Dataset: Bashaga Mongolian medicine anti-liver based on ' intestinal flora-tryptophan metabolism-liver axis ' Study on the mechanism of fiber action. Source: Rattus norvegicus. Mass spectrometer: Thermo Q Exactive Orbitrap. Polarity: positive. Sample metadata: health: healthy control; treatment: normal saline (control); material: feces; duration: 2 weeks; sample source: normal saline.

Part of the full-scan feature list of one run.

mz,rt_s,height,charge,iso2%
531.3439,251,2.7e5,-,-
143.1069,251,2.5e5,-,-
401.2326,251,2.0e5,-,-
159.9694,251,1.8e5,-,-
467.3159,251,1.8e5,-,-
259.1694,251,1.6e5,-,-
283.1908,251,1.6e5,-,-
213.1488,251,1.5e5,-,-
181.1057,251,1.4e5,-,-
472.3497,251,1.4e5,-,-
229.1438,253,4.1e5,-,-
278.2199,253,1.7e5,-,-
163.1484,253,1.4e5,-,-
359.2696,253,1.4e5,-,-
189.1276,253,1.3e5,-,-
123.0444,255,8.0e5,-,-
487.3054,255,4.9e5,-,-
147.0443,255,4.4e5,-,-
179.0706,255,2.5e5,-,-
385.2740,255,2.1e5,-,-
249.1852,258,1.8e6,-,-
267.1958,258,8.5e5,-,-
353.2311,258,6.7e5,-,-
383.2411,258,6.5e5,-,-
416.2468,258,5.9e5,-,-
285.6647,258,5.9e5,-,-
351.2533,258,5.8e5,-,-
267.1593,258,5.3e5,-,-
325.2006,258,5.0e5,-,-
337.2527,258,4.7e5,-,-
462.4635,258,3.6e5,-,-
285.2063,258,3.2e5,-,-
325.2375,258,3.2e5,-,-
165.1277,258,2.8e5,-,-
334.2462,258,2.8e5,-,-
393.2259,258,2.4e5,-,-
207.0654,258,2.4e5,-,-
289.2164,258,2.0e5,-,-
412.2353,258,1.9e5,-,-
561.3404,258,1.9e5,-,-
